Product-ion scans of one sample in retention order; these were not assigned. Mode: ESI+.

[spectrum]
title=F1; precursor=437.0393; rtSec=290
136.0239 ; intensité 12
156.8408 ; intensité 9
203.0251 ; intensité 100
204.0282 ; intensité 19
205.0297 ; intensité 9
207.0249 ; intensité 10
207.0501 ; intensité 18
315.8719 ; intensité 11
388.8776 ; intensité 14
389.0008 ; intensité 11
412.8169 ; intensité 10
413.9436 ; intensité 12
422.4438 ; intensité 10
435.0309 ; intensité 11

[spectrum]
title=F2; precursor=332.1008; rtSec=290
81.0375 ; intensité 3
84.9250 ; intensité 4
95.0504 ; intensité 6
104.0128 ; intensité 55
132.9808 ; intensité 20
150.0015 ; intensité 100
151.0076 ; intensité 5
151.9964 ; intensité 8
166.0209 ; intensité 5
183.0996 ; intensité 8
284.1112 ; intensité 13
286.1189 ; intensité 4
289.0002 ; intensité 3
332.0996 ; intensité 4

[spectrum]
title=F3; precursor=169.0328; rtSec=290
84.9267 ; intensité 10
98.0251 ; intensité 9
102.9317 ; intensité 6
103.9959 ; intensité 12
112.0474 ; intensité 9
124.0401 ; intensité 10
140.8764 ; intensité 8
140.9676 ; intensité 8
141.0471 ; intensité 8
141.0825 ; intensité 7
142.0479 ; intensité 10
146.8987 ; intensité 9
148.9811 ; intensité 13
169.0338 ; intensité 100

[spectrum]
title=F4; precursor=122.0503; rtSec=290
103.0160 ; intensité 7
105.0300 ; intensité 100
122.0497 ; intensité 17

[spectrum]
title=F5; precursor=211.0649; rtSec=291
83.0499 ; intensité 1
86.0631 ; intensité 15
87.0656 ; intensité 3
98.0246 ; intensité 3
114.0474 ; intensité 4
134.0272 ; intensité 1
138.0760 ; intensité 4
140.0941 ; intensité 1
154.0147 ; intensité 4
164.0611 ; intensité 2
183.0774 ; intensité 7
184.0845 ; intensité 1
194.0488 ; intensité 4
211.0649 ; intensité 100

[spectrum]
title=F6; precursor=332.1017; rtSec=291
104.0131 ; intensité 28
120.0317 ; intensité 8
125.0202 ; intensité 4
132.9817 ; intensité 13
150.0025 ; intensité 100
151.0024 ; intensité 5
151.9475 ; intensité 4
166.0233 ; intensité 5
183.1040 ; intensité 5
252.9942 ; intensité 5
284.1159 ; intensité 7
306.9580 ; intensité 4
307.0067 ; intensité 6
324.0400 ; intensité 4

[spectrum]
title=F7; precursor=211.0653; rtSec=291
86.0628 ; intensité 16
98.0228 ; intensité 6
99.0251 ; intensité 1
114.0461 ; intensité 3
133.0369 ; intensité 1
138.0753 ; intensité 2
154.0148 ; intensité 4
168.9192 ; intensité 1
173.9949 ; intensité 1
176.9764 ; intensité 1
183.0800 ; intensité 9
184.0946 ; intensité 1
194.0439 ; intensité 2
211.0657 ; intensité 100

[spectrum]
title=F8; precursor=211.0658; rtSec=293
86.0624 ; intensité 14
87.0630 ; intensité 1
98.0247 ; intensité 2
109.0363 ; intensité 1
114.0496 ; intensité 2
138.0766 ; intensité 3
139.0755 ; intensité 1
154.0154 ; intensité 2
165.0797 ; intensité 1
171.0469 ; intensité 1
183.0804 ; intensité 4
185.0912 ; intensité 2
189.0135 ; intensité 1
211.0655 ; intensité 100

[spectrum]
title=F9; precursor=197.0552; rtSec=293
98.0205 ; intensité 3
100.0399 ; intensité 2
118.0076 ; intensité 2
124.0651 ; intensité 4
125.0227 ; intensité 2
125.9178 ; intensité 1
136.0219 ; intensité 2
151.0307 ; intensité 1
152.8941 ; intensité 2
153.0085 ; intensité 2
154.0152 ; intensité 12
169.0706 ; intensité 10
182.0382 ; intensité 2
197.0555 ; intensité 100

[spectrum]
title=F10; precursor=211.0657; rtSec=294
86.0629 ; intensité 15
87.0673 ; intensité 1
96.9948 ; intensité 2
98.0233 ; intensité 9
99.0259 ; intensité 1
114.0492 ; intensité 7
127.0382 ; intensité 2
138.0745 ; intensité 3
153.0145 ; intensité 1
154.0151 ; intensité 8
166.0626 ; intensité 1
183.0819 ; intensité 5
194.0361 ; intensité 2
211.0663 ; intensité 100

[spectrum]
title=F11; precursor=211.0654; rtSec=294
86.0634 ; intensité 16
95.0475 ; intensité 1
98.0228 ; intensité 8
114.0511 ; intensité 3
126.0323 ; intensité 2
138.0757 ; intensité 3
153.0150 ; intensité 2
154.0163 ; intensité 4
167.0919 ; intensité 1
183.0822 ; intensité 10
184.0413 ; intensité 1
194.0639 ; intensité 1
207.9464 ; intensité 1
211.0657 ; intensité 100

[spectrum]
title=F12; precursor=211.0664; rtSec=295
86.0646 ; intensité 12
98.0232 ; intensité 5
98.0504 ; intensité 1
114.0479 ; intensité 5
138.0771 ; intensité 4
154.0148 ; intensité 5
155.0293 ; intensité 1
166.0652 ; intensité 2
166.9220 ; intensité 1
170.0386 ; intensité 1
179.9723 ; intensité 1
183.0811 ; intensité 7
195.0365 ; intensité 2
211.0658 ; intensité 100

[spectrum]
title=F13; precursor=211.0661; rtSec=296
86.0637 ; intensité 12
98.0234 ; intensité 6
98.9376 ; intensité 1
114.0454 ; intensité 3
125.0253 ; intensité 1
138.0744 ; intensité 4
142.9376 ; intensité 1
151.0321 ; intensité 1
154.0186 ; intensité 5
155.0209 ; intensité 2
155.0951 ; intensité 2
167.0943 ; intensité 2
183.0833 ; intensité 9
211.0666 ; intensité 100

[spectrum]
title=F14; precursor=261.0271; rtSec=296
80.9155 ; intensité 10
91.0256 ; intensité 12
98.0270 ; intensité 13
114.0472 ; intensité 14
136.0273 ; intensité 48
155.0164 ; intensité 15
156.0060 ; intensité 23
200.9318 ; intensité 10
219.0300 ; intensité 16
231.0282 ; intensité 11
244.9626 ; intensité 12
247.0342 ; intensité 11
248.0354 ; intensité 12
261.0298 ; intensité 100

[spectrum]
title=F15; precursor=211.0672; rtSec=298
81.0000 ; intensité 1
82.0339 ; intensité 1
83.0527 ; intensité 1
86.0637 ; intensité 13
98.0230 ; intensité 5
114.0472 ; intensité 3
115.9899 ; intensité 1
138.0742 ; intensité 2
153.0082 ; intensité 2
154.0185 ; intensité 3
155.0968 ; intensité 3
166.0586 ; intensité 1
183.0829 ; intensité 3
211.0672 ; intensité 100

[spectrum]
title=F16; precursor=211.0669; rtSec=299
84.9846 ; intensité 1
86.0636 ; intensité 12
98.0224 ; intensité 4
114.0484 ; intensité 4
125.0092 ; intensité 1
127.0380 ; intensité 1
138.0773 ; intensité 4
139.0765 ; intensité 1
141.0493 ; intensité 1
154.0138 ; intensité 2
155.0226 ; intensité 2
175.0603 ; intensité 1
183.0807 ; intensité 7
211.0676 ; intensité 100

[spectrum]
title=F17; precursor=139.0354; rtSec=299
96.0298 ; intensité 5
109.0352 ; intensité 5
121.0318 ; intensité 26
122.0251 ; intensité 4
129.9232 ; intensité 3
134.9413 ; intensité 4
139.0350 ; intensité 100

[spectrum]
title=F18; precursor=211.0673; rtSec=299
86.0638 ; intensité 16
98.0222 ; intensité 7
114.0502 ; intensité 2
127.0371 ; intensité 1
129.0579 ; intensité 1
130.9537 ; intensité 1
138.0776 ; intensité 3
154.0168 ; intensité 4
155.1001 ; intensité 1
167.0599 ; intensité 1
183.0814 ; intensité 3
193.0025 ; intensité 1
198.0074 ; intensité 4
211.0669 ; intensité 100

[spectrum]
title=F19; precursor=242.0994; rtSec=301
82.0419 ; intensité 3
85.0059 ; intensité 5
86.0620 ; intensité 3
112.0365 ; intensité 3
113.0697 ; intensité 4
114.0524 ; intensité 3
141.0512 ; intensité 14
152.0880 ; intensité 4
197.0962 ; intensité 13
198.1002 ; intensité 4
215.0550 ; intensité 3
225.0777 ; intensité 68
227.0868 ; intensité 3
242.0978 ; intensité 100

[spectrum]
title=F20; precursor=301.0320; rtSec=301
137.0155 ; intensité 10
143.0625 ; intensité 10
151.9599 ; intensité 10
170.9379 ; intensité 13
186.0410 ; intensité 11
210.9382 ; intensité 12
211.0186 ; intensité 10
211.0654 ; intensité 11
222.0668 ; intensité 12
260.8404 ; intensité 10
264.0731 ; intensité 18
270.9283 ; intensité 10
296.9896 ; intensité 11
301.0353 ; intensité 100

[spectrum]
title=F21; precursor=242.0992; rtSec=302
84.0490 ; intensité 11
85.0084 ; intensité 4
112.0338 ; intensité 11
113.0631 ; intensité 4
120.0370 ; intensité 7
129.0565 ; intensité 4
141.0506 ; intensité 13
152.0890 ; intensité 7
154.0171 ; intensité 5
170.0444 ; intensité 4
197.0952 ; intensité 12
225.0784 ; intensité 77
226.0821 ; intensité 12
242.0999 ; intensité 100

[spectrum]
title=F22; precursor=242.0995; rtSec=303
86.0639 ; intensité 28
113.0623 ; intensité 9
114.0093 ; intensité 8
120.0355 ; intensité 11
141.0505 ; intensité 20
154.0151 ; intensité 13
169.0346 ; intensité 9
181.0354 ; intensité 7
197.0496 ; intensité 8
200.9489 ; intensité 8
225.0389 ; intensité 10
225.0779 ; intensité 49
226.0730 ; intensité 8
242.0961 ; intensité 100

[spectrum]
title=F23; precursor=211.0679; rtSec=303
84.9243 ; intensité 1
86.0637 ; intensité 12
97.0399 ; intensité 1
98.0232 ; intensité 9
114.0481 ; intensité 5
122.0375 ; intensité 1
138.0695 ; intensité 1
155.1019 ; intensité 3
167.0614 ; intensité 2
169.0346 ; intensité 2
183.0807 ; intensité 3
194.0496 ; intensité 2
209.0575 ; intensité 1
211.0687 ; intensité 100

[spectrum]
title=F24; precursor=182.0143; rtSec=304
84.0309 ; intensité 18
84.0481 ; intensité 17
109.0355 ; intensité 24
123.0498 ; intensité 22
133.0280 ; intensité 24
138.0293 ; intensité 20
152.0072 ; intensité 28
153.0835 ; intensité 47
155.0428 ; intensité 16
155.0659 ; intensité 37
159.9109 ; intensité 20
161.0114 ; intensité 19
164.0097 ; intensité 46
182.0171 ; intensité 100

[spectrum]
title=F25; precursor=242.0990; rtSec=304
85.0063 ; intensité 16
86.0632 ; intensité 38
113.0612 ; intensité 15
114.9788 ; intensité 15
125.0264 ; intensité 23
137.0255 ; intensité 13
141.0502 ; intensité 39
144.0530 ; intensité 13
154.0230 ; intensité 21
183.1135 ; intensité 13
196.9441 ; intensité 12
225.0793 ; intensité 61
230.9781 ; intensité 12
242.1028 ; intensité 100

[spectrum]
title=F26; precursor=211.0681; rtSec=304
86.0642 ; intensité 16
98.0228 ; intensité 5
114.0512 ; intensité 5
125.0244 ; intensité 2
138.0770 ; intensité 5
139.0778 ; intensité 1
154.0170 ; intensité 8
155.0951 ; intensité 5
168.0758 ; intensité 2
183.0303 ; intensité 1
183.0827 ; intensité 4
184.0870 ; intensité 1
194.0489 ; intensité 2
211.0683 ; intensité 100

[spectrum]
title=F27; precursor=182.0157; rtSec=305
82.0393 ; intensité 10
86.0649 ; intensité 7
97.0368 ; intensité 7
97.9517 ; intensité 12
111.0472 ; intensité 11
116.0293 ; intensité 7
123.0471 ; intensité 9
127.0753 ; intensité 7
138.0468 ; intensité 10
140.0215 ; intensité 17
149.9474 ; intensité 11
153.0807 ; intensité 23
155.0642 ; intensité 24
182.0144 ; intensité 100

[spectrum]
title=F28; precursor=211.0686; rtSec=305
86.0635 ; intensité 13
98.0256 ; intensité 4
100.0399 ; intensité 1
114.0488 ; intensité 3
133.9755 ; intensité 1
140.0965 ; intensité 1
154.0174 ; intensité 9
155.0141 ; intensité 1
155.1021 ; intensité 2
171.0524 ; intensité 1
183.0858 ; intensité 7
184.0914 ; intensité 1
192.0820 ; intensité 1
211.0683 ; intensité 100

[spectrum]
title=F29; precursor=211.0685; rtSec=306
86.0644 ; intensité 15
98.0235 ; intensité 8
99.0297 ; intensité 2
100.0400 ; intensité 2
113.0307 ; intensité 1
114.0511 ; intensité 6
127.0372 ; intensité 1
140.0890 ; intensité 2
149.0613 ; intensité 2
154.0163 ; intensité 9
155.0237 ; intensité 1
155.0963 ; intensité 5
183.0826 ; intensité 9
211.0679 ; intensité 100

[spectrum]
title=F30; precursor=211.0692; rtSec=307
86.0655 ; intensité 18
98.0243 ; intensité 13
114.0488 ; intensité 4
114.0671 ; intensité 3
137.0234 ; intensité 2
138.0776 ; intensité 5
139.0830 ; intensité 2
154.0147 ; intensité 6
155.0961 ; intensité 3
164.9486 ; intensité 2
183.0827 ; intensité 5
188.9259 ; intensité 2
199.9900 ; intensité 2
211.0681 ; intensité 100

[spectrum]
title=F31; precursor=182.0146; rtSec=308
109.0340 ; intensité 20
121.0219 ; intensité 14
123.0481 ; intensité 31
127.0778 ; intensité 12
133.0283 ; intensité 20
136.0282 ; intensité 13
138.0302 ; intensité 20
140.0226 ; intensité 25
147.0490 ; intensité 14
153.0848 ; intensité 15
155.0620 ; intensité 48
156.0685 ; intensité 12
158.9175 ; intensité 13
182.0130 ; intensité 100

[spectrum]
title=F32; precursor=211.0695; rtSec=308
86.0647 ; intensité 17
98.0257 ; intensité 4
98.9841 ; intensité 1
100.0421 ; intensité 1
114.0529 ; intensité 3
137.0247 ; intensité 1
138.0779 ; intensité 6
154.0194 ; intensité 7
155.0990 ; intensité 3
166.0649 ; intensité 1
166.9948 ; intensité 2
167.0913 ; intensité 1
183.0816 ; intensité 8
211.0690 ; intensité 100

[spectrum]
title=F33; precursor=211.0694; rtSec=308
86.0655 ; intensité 13
98.0238 ; intensité 12
115.0527 ; intensité 2
123.0508 ; intensité 1
127.0187 ; intensité 1
138.0791 ; intensité 8
154.0153 ; intensité 3
155.0239 ; intensité 2
155.0979 ; intensité 2
183.0844 ; intensité 5
184.0181 ; intensité 1
184.0851 ; intensité 2
194.9417 ; intensité 1
211.0693 ; intensité 100

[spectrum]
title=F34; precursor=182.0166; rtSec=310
107.9211 ; intensité 11
123.0493 ; intensité 8
125.0281 ; intensité 14
136.0505 ; intensité 8
139.0403 ; intensité 12
140.0190 ; intensité 9
153.0816 ; intensité 28
153.9301 ; intensité 10
154.0827 ; intensité 15
164.0125 ; intensité 17
165.0462 ; intensité 15
168.0220 ; intensité 11
172.0298 ; intensité 9
182.0163 ; intensité 100

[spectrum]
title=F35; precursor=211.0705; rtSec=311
86.0655 ; intensité 14
87.0666 ; intensité 2
98.0276 ; intensité 7
114.0475 ; intensité 3
115.0427 ; intensité 2
138.0793 ; intensité 2
154.0188 ; intensité 7
154.9515 ; intensité 1
155.0993 ; intensité 3
183.0838 ; intensité 10
184.0455 ; intensité 2
194.0515 ; intensité 2
198.0144 ; intensité 1
211.0702 ; intensité 100

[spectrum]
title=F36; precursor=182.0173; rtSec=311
111.0055 ; intensité 7
111.0391 ; intensité 7
124.0727 ; intensité 9
130.0407 ; intensité 7
135.0422 ; intensité 10
138.0181 ; intensité 9
139.0380 ; intensité 13
147.0349 ; intensité 16
153.0867 ; intensité 27
155.0619 ; intensité 27
165.0412 ; intensité 21
166.9645 ; intensité 10
169.0510 ; intensité 7
182.0174 ; intensité 100

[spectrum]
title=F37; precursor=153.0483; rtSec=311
84.9250 ; intensité 4
107.0199 ; intensité 7
110.0201 ; intensité 5
111.9868 ; intensité 4
122.0392 ; intensité 8
135.0493 ; intensité 8
136.0522 ; intensité 4
153.0486 ; intensité 100

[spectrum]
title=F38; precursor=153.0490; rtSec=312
83.0301 ; intensité 6
110.0205 ; intensité 6
122.9206 ; intensité 3
123.0503 ; intensité 20
124.9409 ; intensité 4
134.9988 ; intensité 6
135.0476 ; intensité 31
135.8810 ; intensité 4
135.9973 ; intensité 3
153.0483 ; intensité 100

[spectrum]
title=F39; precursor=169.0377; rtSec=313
86.9753 ; intensité 10
98.0246 ; intensité 8
99.0201 ; intensité 9
108.0070 ; intensité 6
118.0076 ; intensité 8
124.0660 ; intensité 8
136.0259 ; intensité 8
141.0473 ; intensité 16
145.0061 ; intensité 16
146.9341 ; intensité 10
152.9624 ; intensité 7
154.0067 ; intensité 8
157.0142 ; intensité 11
169.0403 ; intensité 100

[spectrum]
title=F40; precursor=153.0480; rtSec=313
97.9554 ; intensité 7
110.0201 ; intensité 11
111.0128 ; intensité 9
112.0286 ; intensité 7
123.0459 ; intensité 9
129.9818 ; intensité 7
135.0409 ; intensité 12
136.9986 ; intensité 6
153.0495 ; intensité 100

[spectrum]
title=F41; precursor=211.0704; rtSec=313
75.0352 ; intensité 1
86.0657 ; intensité 12
87.0731 ; intensité 2
98.0273 ; intensité 3
122.0188 ; intensité 2
138.0801 ; intensité 5
154.0140 ; intensité 3
155.0236 ; intensité 1
166.9505 ; intensité 1
168.0807 ; intensité 1
183.0840 ; intensité 11
184.0837 ; intensité 2
194.0487 ; intensité 2
211.0694 ; intensité 100

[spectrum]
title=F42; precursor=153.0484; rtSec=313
92.9993 ; intensité 6
107.0241 ; intensité 11
112.0242 ; intensité 12
122.0398 ; intensité 12
123.0434 ; intensité 6
134.9174 ; intensité 8
135.0463 ; intensité 21
137.0538 ; intensité 6
139.0067 ; intensité 8
153.0495 ; intensité 100

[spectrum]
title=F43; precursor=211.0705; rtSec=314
84.9285 ; intensité 2
86.0657 ; intensité 14
98.0250 ; intensité 5
98.9586 ; intensité 1
114.0491 ; intensité 7
138.0750 ; intensité 4
140.0805 ; intensité 1
146.9481 ; intensité 1
154.0190 ; intensité 4
155.9201 ; intensité 1
166.9694 ; intensité 1
183.0853 ; intensité 7
184.0908 ; intensité 4
211.0710 ; intensité 100

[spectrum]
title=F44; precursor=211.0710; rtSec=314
86.0656 ; intensité 14
87.0682 ; intensité 5
98.0269 ; intensité 6
114.0511 ; intensité 7
138.0752 ; intensité 8
139.0824 ; intensité 2
149.0226 ; intensité 2
154.0198 ; intensité 7
155.0985 ; intensité 4
166.0602 ; intensité 2
167.1008 ; intensité 2
183.0844 ; intensité 5
184.0937 ; intensité 4
211.0707 ; intensité 100

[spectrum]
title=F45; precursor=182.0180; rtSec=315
116.9446 ; intensité 8
121.0547 ; intensité 10
122.0204 ; intensité 6
135.0467 ; intensité 9
138.0177 ; intensité 11
149.0227 ; intensité 7
150.0569 ; intensité 7
153.0853 ; intensité 7
155.0649 ; intensité 24
158.9191 ; intensité 9
165.0393 ; intensité 8
168.9934 ; intensité 9
180.1146 ; intensité 7
182.0176 ; intensité 100

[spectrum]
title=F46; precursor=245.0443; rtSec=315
84.9286 ; intensité 8
120.0411 ; intensité 28
124.0443 ; intensité 11
142.0154 ; intensité 8
142.8668 ; intensité 8
148.9597 ; intensité 8
154.0227 ; intensité 15
172.0514 ; intensité 13
181.0436 ; intensité 9
212.0670 ; intensité 10
217.0761 ; intensité 13
221.0720 ; intensité 12
238.8321 ; intensité 9
245.0465 ; intensité 100

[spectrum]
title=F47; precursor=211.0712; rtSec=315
82.9923 ; intensité 1
86.0648 ; intensité 12
87.0716 ; intensité 1
98.0038 ; intensité 1
98.0252 ; intensité 3
114.0536 ; intensité 2
127.0382 ; intensité 1
138.0793 ; intensité 2
139.0834 ; intensité 2
154.0204 ; intensité 7
159.9379 ; intensité 1
183.0851 ; intensité 4
189.0196 ; intensité 1
211.0710 ; intensité 100

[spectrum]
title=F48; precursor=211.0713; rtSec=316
86.0654 ; intensité 23
98.0227 ; intensité 5
114.0509 ; intensité 6
127.0417 ; intensité 3
138.0821 ; intensité 4
139.0985 ; intensité 2
148.9579 ; intensité 2
153.0150 ; intensité 2
154.0184 ; intensité 6
155.0963 ; intensité 2
167.0954 ; intensité 2
183.0863 ; intensité 7
194.0541 ; intensité 2
211.0710 ; intensité 100

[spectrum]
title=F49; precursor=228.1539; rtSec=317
86.0521 ; intensité 3
86.9132 ; intensité 2
102.0523 ; intensité 2
130.0796 ; intensité 3
158.1220 ; intensité 2
169.0360 ; intensité 3
179.0107 ; intensité 3
181.0339 ; intensité 15
199.1086 ; intensité 3
200.1106 ; intensité 3
205.9635 ; intensité 3
211.0438 ; intensité 2
212.0643 ; intensité 5
228.1542 ; intensité 100

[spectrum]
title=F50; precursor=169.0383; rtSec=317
137.0179 ; intensité 13
141.0513 ; intensité 17
146.0060 ; intensité 8
146.9687 ; intensité 8
151.0355 ; intensité 11
166.0074 ; intensité 10
166.9931 ; intensité 18
169.0394 ; intensité 100

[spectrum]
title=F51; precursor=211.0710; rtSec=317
84.0523 ; intensité 2
86.0651 ; intensité 12
87.0651 ; intensité 2
97.0649 ; intensité 2
98.0250 ; intensité 8
99.0318 ; intensité 2
114.0522 ; intensité 3
138.0822 ; intensité 5
149.0522 ; intensité 1
154.0267 ; intensité 3
155.1042 ; intensité 3
166.0675 ; intensité 1
183.0880 ; intensité 9
211.0719 ; intensité 100

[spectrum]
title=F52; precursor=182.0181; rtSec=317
86.0659 ; intensité 7
113.0454 ; intensité 8
127.0793 ; intensité 8
136.0307 ; intensité 7
137.0627 ; intensité 8
147.0135 ; intensité 7
150.9146 ; intensité 9
153.0885 ; intensité 10
155.0671 ; intensité 7
164.0126 ; intensité 13
164.9968 ; intensité 8
165.0412 ; intensité 11
166.0234 ; intensité 9
182.0179 ; intensité 100

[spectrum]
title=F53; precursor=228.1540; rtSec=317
88.0458 ; intensité 24
97.0662 ; intensité 8
111.0033 ; intensité 6
118.9010 ; intensité 8
142.9373 ; intensité 6
151.9700 ; intensité 8
181.0132 ; intensité 11
181.0377 ; intensité 58
207.9785 ; intensité 7
209.0204 ; intensité 5
211.0288 ; intensité 21
211.0670 ; intensité 10
226.0051 ; intensité 5
228.1548 ; intensité 100

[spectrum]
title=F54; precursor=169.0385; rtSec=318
82.0418 ; intensité 8
86.0664 ; intensité 11
123.0772 ; intensité 12
126.0148 ; intensité 5
141.0530 ; intensité 7
150.0195 ; intensité 9
166.0142 ; intensité 14
169.0387 ; intensité 100

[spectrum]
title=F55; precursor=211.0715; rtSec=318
86.0657 ; intensité 12
98.0253 ; intensité 8
99.0282 ; intensité 5
114.0522 ; intensité 5
138.0802 ; intensité 3
139.0837 ; intensité 2
150.9896 ; intensité 2
151.0702 ; intensité 2
154.0201 ; intensité 9
155.0955 ; intensité 2
183.0859 ; intensité 9
194.0449 ; intensité 3
209.0502 ; intensité 2
211.0715 ; intensité 100

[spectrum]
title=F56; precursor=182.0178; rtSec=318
122.0433 ; intensité 9
135.0408 ; intensité 10
136.0612 ; intensité 8
137.9883 ; intensité 7
140.0226 ; intensité 5
147.0650 ; intensité 6
153.0460 ; intensité 6
153.0857 ; intensité 29
155.0623 ; intensité 33
155.1001 ; intensité 7
164.0108 ; intensité 14
165.0444 ; intensité 6
168.9834 ; intensité 9
182.0190 ; intensité 100

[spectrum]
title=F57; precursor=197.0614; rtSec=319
84.0147 ; intensité 1
98.0278 ; intensité 3
100.0419 ; intensité 2
113.0323 ; intensité 1
124.0689 ; intensité 4
141.0898 ; intensité 2
154.0202 ; intensité 5
154.8816 ; intensité 1
155.0267 ; intensité 1
169.0756 ; intensité 11
173.9227 ; intensité 1
176.0285 ; intensité 1
178.0246 ; intensité 1
197.0602 ; intensité 100

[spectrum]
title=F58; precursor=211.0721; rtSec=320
86.0660 ; intensité 17
87.0649 ; intensité 1
98.0256 ; intensité 8
138.0778 ; intensité 2
154.0215 ; intensité 6
155.0291 ; intensité 2
158.9855 ; intensité 2
168.0817 ; intensité 2
183.0864 ; intensité 4
189.9741 ; intensité 1
194.0592 ; intensité 2
200.0334 ; intensité 2
209.0505 ; intensité 3
211.0726 ; intensité 100

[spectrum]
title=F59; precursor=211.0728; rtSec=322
80.0214 ; intensité 1
86.0668 ; intensité 13
98.0238 ; intensité 7
114.0509 ; intensité 3
138.0807 ; intensité 3
139.0808 ; intensité 3
154.0200 ; intensité 5
167.0968 ; intensité 1
183.0855 ; intensité 4
187.0129 ; intensité 2
189.0170 ; intensité 1
190.8243 ; intensité 1
194.0550 ; intensité 2
211.0728 ; intensité 100

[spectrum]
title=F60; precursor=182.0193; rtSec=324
84.0502 ; intensité 5
86.0650 ; intensité 5
120.0402 ; intensité 5
127.0768 ; intensité 9
132.0215 ; intensité 5
135.0397 ; intensité 11
136.0499 ; intensité 5
138.0830 ; intensité 6
139.0439 ; intensité 11
143.0080 ; intensité 6
145.9926 ; intensité 6
155.0643 ; intensité 34
164.0120 ; intensité 11
182.0206 ; intensité 100

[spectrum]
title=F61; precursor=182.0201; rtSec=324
84.0514 ; intensité 9
95.0344 ; intensité 7
127.0745 ; intensité 8
135.0448 ; intensité 17
136.0255 ; intensité 8
138.0167 ; intensité 13
139.0474 ; intensité 9
141.0797 ; intensité 8
151.0773 ; intensité 9
153.0845 ; intensité 14
155.0058 ; intensité 8
155.0712 ; intensité 25
163.0336 ; intensité 20
182.0195 ; intensité 100

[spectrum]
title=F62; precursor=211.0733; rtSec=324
75.9087 ; intensité 2
85.0097 ; intensité 2
86.0664 ; intensité 14
98.0266 ; intensité 7
114.0513 ; intensité 6
120.9947 ; intensité 2
138.0813 ; intensité 6
154.0222 ; intensité 12
155.0270 ; intensité 3
155.1032 ; intensité 4
166.0680 ; intensité 3
183.0838 ; intensité 5
185.1126 ; intensité 2
211.0730 ; intensité 100

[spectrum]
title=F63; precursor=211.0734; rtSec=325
86.0652 ; intensité 15
87.0675 ; intensité 3
98.0269 ; intensité 10
112.0507 ; intensité 2
114.0563 ; intensité 5
138.0844 ; intensité 3
139.0724 ; intensité 2
154.0199 ; intensité 5
155.0233 ; intensité 3
166.0338 ; intensité 3
183.0859 ; intensité 7
189.0197 ; intensité 3
194.0547 ; intensité 2
211.0725 ; intensité 100

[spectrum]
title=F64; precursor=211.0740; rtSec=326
84.9327 ; intensité 2
86.0669 ; intensité 11
87.0719 ; intensité 2
98.0267 ; intensité 4
114.0527 ; intensité 5
127.0466 ; intensité 2
138.0810 ; intensité 5
154.0222 ; intensité 7
155.1026 ; intensité 3
164.0585 ; intensité 2
183.0863 ; intensité 7
183.1127 ; intensité 2
196.0602 ; intensité 2
211.0742 ; intensité 100

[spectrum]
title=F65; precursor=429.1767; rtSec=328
116.0753 ; intensité 4
120.9842 ; intensité 5
132.0526 ; intensité 4
159.0371 ; intensité 8
182.0346 ; intensité 5
185.0997 ; intensité 10
188.0834 ; intensité 5
215.0694 ; intensité 4
339.2817 ; intensité 5
359.1559 ; intensité 6
393.0354 ; intensité 4
425.9941 ; intensité 4
427.0289 ; intensité 4
429.1784 ; intensité 100

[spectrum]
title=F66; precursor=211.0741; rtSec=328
86.0673 ; intensité 25
98.0257 ; intensité 8
114.0533 ; intensité 7
126.0354 ; intensité 1
136.0718 ; intensité 1
137.0613 ; intensité 2
138.0793 ; intensité 2
140.0007 ; intensité 1
154.0220 ; intensité 4
183.0262 ; intensité 1
183.0852 ; intensité 4
185.0017 ; intensité 1
206.9493 ; intensité 2
211.0732 ; intensité 100

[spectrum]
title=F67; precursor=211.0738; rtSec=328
86.0675 ; intensité 17
87.0738 ; intensité 2
98.0277 ; intensité 8
114.0524 ; intensité 6
138.0247 ; intensité 2
138.0806 ; intensité 2
154.0228 ; intensité 8
155.1047 ; intensité 5
166.0782 ; intensité 2
168.0833 ; intensité 2
177.0460 ; intensité 2
183.0880 ; intensité 9
190.8730 ; intensité 2
211.0743 ; intensité 100

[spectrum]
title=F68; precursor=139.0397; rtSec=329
97.0386 ; intensité 11
109.0413 ; intensité 14
116.9339 ; intensité 7
121.0349 ; intensité 46
121.0627 ; intensité 5
122.0172 ; intensité 9
122.0424 ; intensité 7
139.0406 ; intensité 100

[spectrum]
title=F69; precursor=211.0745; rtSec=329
86.0671 ; intensité 11
98.0266 ; intensité 12
110.0333 ; intensité 1
114.0542 ; intensité 2
115.0565 ; intensité 1
122.0404 ; intensité 1
138.0823 ; intensité 5
138.1066 ; intensité 1
154.0228 ; intensité 3
165.0482 ; intensité 1
183.0855 ; intensité 8
185.0718 ; intensité 2
194.0522 ; intensité 2
211.0747 ; intensité 100

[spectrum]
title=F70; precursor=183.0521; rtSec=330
85.0559 ; intensité 85
86.0663 ; intensité 48
110.0346 ; intensité 64
114.0586 ; intensité 49
115.9229 ; intensité 42
116.0284 ; intensité 40
127.0802 ; intensité 39
127.9911 ; intensité 51
146.0299 ; intensité 43
154.0912 ; intensité 94
155.0698 ; intensité 66
164.0109 ; intensité 43
165.0386 ; intensité 67
183.0512 ; intensité 100

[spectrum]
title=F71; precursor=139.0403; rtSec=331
82.0373 ; intensité 5
93.0136 ; intensité 5
96.0346 ; intensité 4
109.0380 ; intensité 7
110.0423 ; intensité 5
111.0477 ; intensité 5
116.9272 ; intensité 7
121.0353 ; intensité 16
124.0248 ; intensité 7
134.9326 ; intensité 4
139.0388 ; intensité 100

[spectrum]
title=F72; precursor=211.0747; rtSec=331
86.0665 ; intensité 14
98.0270 ; intensité 14
104.9959 ; intensité 1
114.0538 ; intensité 2
116.9713 ; intensité 1
123.0503 ; intensité 1
127.0418 ; intensité 2
138.0797 ; intensité 4
154.0234 ; intensité 5
155.1012 ; intensité 2
166.0674 ; intensité 1
183.0908 ; intensité 3
189.0567 ; intensité 1
211.0744 ; intensité 100

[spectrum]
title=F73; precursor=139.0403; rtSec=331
109.0413 ; intensité 22
121.0362 ; intensité 52
139.0403 ; intensité 100

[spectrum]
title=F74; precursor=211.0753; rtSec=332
81.0413 ; intensité 1
86.0667 ; intensité 17
98.0265 ; intensité 5
109.0237 ; intensité 1
113.0335 ; intensité 2
114.0527 ; intensité 3
127.0447 ; intensité 2
138.0805 ; intensité 3
152.9681 ; intensité 1
154.0252 ; intensité 5
183.0866 ; intensité 5
198.9072 ; intensité 1
209.0596 ; intensité 2
211.0752 ; intensité 100

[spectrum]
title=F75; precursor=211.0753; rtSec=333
86.0677 ; intensité 12
87.0691 ; intensité 1
98.0263 ; intensité 6
114.0543 ; intensité 2
138.0804 ; intensité 2
145.0235 ; intensité 1
153.0156 ; intensité 1
154.0211 ; intensité 3
155.0237 ; intensité 1
171.0570 ; intensité 1
183.0885 ; intensité 5
184.0893 ; intensité 1
187.0562 ; intensité 2
211.0756 ; intensité 100

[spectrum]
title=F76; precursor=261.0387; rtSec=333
86.0661 ; intensité 11
123.0449 ; intensité 12
136.0272 ; intensité 54
137.0268 ; intensité 13
154.0213 ; intensité 9
179.9587 ; intensité 12
213.8511 ; intensité 10
217.0462 ; intensité 11
238.0463 ; intensité 9
248.0485 ; intensité 11
256.9765 ; intensité 11
257.0421 ; intensité 10
257.7858 ; intensité 11
261.0382 ; intensité 100

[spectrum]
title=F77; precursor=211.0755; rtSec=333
86.0670 ; intensité 14
87.0694 ; intensité 1
96.0143 ; intensité 1
98.0298 ; intensité 4
114.0484 ; intensité 2
138.0857 ; intensité 2
148.0479 ; intensité 1
154.0218 ; intensité 8
155.0865 ; intensité 1
156.0288 ; intensité 2
183.0894 ; intensité 6
190.0288 ; intensité 1
194.0536 ; intensité 3
211.0756 ; intensité 100

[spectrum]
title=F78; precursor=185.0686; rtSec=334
86.0678 ; intensité 40
128.0863 ; intensité 14
138.0175 ; intensité 20
143.9120 ; intensité 24
148.9202 ; intensité 14
154.9122 ; intensité 14
156.0668 ; intensité 13
161.0165 ; intensité 18
161.9205 ; intensité 38
162.0187 ; intensité 15
170.0208 ; intensité 22
173.0206 ; intensité 18
179.9276 ; intensité 16
185.0663 ; intensité 100

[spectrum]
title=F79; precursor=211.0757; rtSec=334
86.0677 ; intensité 13
87.0711 ; intensité 2
98.0278 ; intensité 10
114.0552 ; intensité 5
138.0817 ; intensité 2
152.0123 ; intensité 2
154.0219 ; intensité 3
155.1050 ; intensité 3
164.0205 ; intensité 2
165.0858 ; intensité 2
180.0267 ; intensité 2
182.0610 ; intensité 2
183.0883 ; intensité 7
211.0762 ; intensité 100

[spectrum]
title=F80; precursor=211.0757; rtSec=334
84.9354 ; intensité 1
86.0678 ; intensité 15
98.0277 ; intensité 2
114.0526 ; intensité 2
138.0804 ; intensité 3
145.9762 ; intensité 1
148.9643 ; intensité 1
153.0145 ; intensité 1
154.0221 ; intensité 4
155.1026 ; intensité 2
167.1025 ; intensité 1
183.0903 ; intensité 5
194.0504 ; intensité 1
211.0756 ; intensité 100

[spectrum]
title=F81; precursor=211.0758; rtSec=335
86.0668 ; intensité 13
98.0281 ; intensité 7
109.0369 ; intensité 1
109.0695 ; intensité 1
114.0520 ; intensité 5
138.0817 ; intensité 2
140.0960 ; intensité 2
154.0226 ; intensité 2
155.1045 ; intensité 2
166.0659 ; intensité 2
169.0180 ; intensité 1
183.0898 ; intensité 9
194.0577 ; intensité 1
211.0767 ; intensité 100

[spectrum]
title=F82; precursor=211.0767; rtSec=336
86.0679 ; intensité 19
98.0283 ; intensité 7
104.9937 ; intensité 1
114.0526 ; intensité 2
123.0520 ; intensité 1
138.0820 ; intensité 2
153.0160 ; intensité 1
154.0244 ; intensité 4
155.1009 ; intensité 1
156.1057 ; intensité 1
183.0897 ; intensité 8
184.0459 ; intensité 1
185.0943 ; intensité 1
211.0764 ; intensité 100

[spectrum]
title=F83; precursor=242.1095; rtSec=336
84.0525 ; intensité 8
100.0411 ; intensité 7
112.0336 ; intensité 5
113.0687 ; intensité 10
120.0428 ; intensité 7
141.0569 ; intensité 10
152.0926 ; intensité 9
169.0417 ; intensité 4
170.0417 ; intensité 6
181.0382 ; intensité 11
197.1014 ; intensité 8
225.0880 ; intensité 75
226.0923 ; intensité 10
242.1091 ; intensité 100

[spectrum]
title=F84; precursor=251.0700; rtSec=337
82.0266 ; intensité 5
86.0647 ; intensité 5
110.0345 ; intensité 29
111.0380 ; intensité 4
139.0004 ; intensité 5
146.0578 ; intensité 5
167.0675 ; intensité 5
178.0775 ; intensité 8
211.0762 ; intensité 13
219.0087 ; intensité 5
223.0820 ; intensité 15
234.0469 ; intensité 7
235.0634 ; intensité 6
251.0701 ; intensité 100

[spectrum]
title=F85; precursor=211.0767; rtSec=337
86.0683 ; intensité 19
98.0264 ; intensité 6
113.0402 ; intensité 2
114.0622 ; intensité 2
115.0497 ; intensité 1
125.0253 ; intensité 1
130.0044 ; intensité 2
138.0800 ; intensité 4
154.0233 ; intensité 3
155.1018 ; intensité 2
175.9863 ; intensité 1
183.0905 ; intensité 9
184.0903 ; intensité 2
211.0762 ; intensité 100

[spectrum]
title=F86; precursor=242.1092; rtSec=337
84.0547 ; intensité 7
86.0675 ; intensité 13
112.0391 ; intensité 5
113.0710 ; intensité 6
120.0394 ; intensité 5
141.0578 ; intensité 10
147.0154 ; intensité 3
152.0931 ; intensité 10
170.0481 ; intensité 3
181.0407 ; intensité 6
197.1021 ; intensité 4
225.0874 ; intensité 76
226.8007 ; intensité 4
242.1090 ; intensité 100

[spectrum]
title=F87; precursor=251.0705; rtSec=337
86.0659 ; intensité 3
95.0296 ; intensité 7
110.0353 ; intensité 42
120.0425 ; intensité 5
148.0488 ; intensité 4
153.0533 ; intensité 5
154.0232 ; intensité 4
162.0412 ; intensité 4
166.0125 ; intensité 7
178.0755 ; intensité 4
195.0656 ; intensité 4
223.0826 ; intensité 11
234.0521 ; intensité 5
251.0707 ; intensité 100

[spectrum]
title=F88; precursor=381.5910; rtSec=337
84.0147 ; intensité 14
84.0540 ; intensité 11
91.0173 ; intensité 14
119.0107 ; intensité 17
129.0595 ; intensité 36
136.0322 ; intensité 100
137.0354 ; intensité 10
215.0754 ; intensité 16
239.0383 ; intensité 12
239.0785 ; intensité 11
240.0541 ; intensité 17
283.0695 ; intensité 12
351.0512 ; intensité 12
367.0957 ; intensité 12

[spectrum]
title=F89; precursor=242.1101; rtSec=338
84.0555 ; intensité 5
86.0671 ; intensité 7
96.0489 ; intensité 3
120.0428 ; intensité 5
126.0377 ; intensité 3
141.0547 ; intensité 8
181.0369 ; intensité 10
197.0901 ; intensité 3
209.0028 ; intensité 3
215.0723 ; intensité 3
225.0561 ; intensité 4
225.0886 ; intensité 59
226.0916 ; intensité 8
242.1107 ; intensité 100

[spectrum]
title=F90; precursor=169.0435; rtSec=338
97.0315 ; intensité 7
98.0274 ; intensité 23
113.0701 ; intensité 6
169.0422 ; intensité 100

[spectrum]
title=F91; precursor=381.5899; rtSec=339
119.0101 ; intensité 18
129.0624 ; intensité 13
136.0316 ; intensité 100
163.0236 ; intensité 15
181.0300 ; intensité 15
185.9728 ; intensité 11
192.8436 ; intensité 9
197.0675 ; intensité 9
200.0125 ; intensité 10
248.9986 ; intensité 12
282.0800 ; intensité 10
292.0351 ; intensité 13
328.9629 ; intensité 11
374.0513 ; intensité 10

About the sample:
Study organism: Escherichia coli
MS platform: maXis 4G
Preparation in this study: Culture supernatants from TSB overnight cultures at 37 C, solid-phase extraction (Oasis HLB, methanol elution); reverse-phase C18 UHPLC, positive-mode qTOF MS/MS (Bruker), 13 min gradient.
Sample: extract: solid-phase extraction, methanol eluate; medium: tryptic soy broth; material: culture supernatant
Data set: AMG Bloom Attack
Accession: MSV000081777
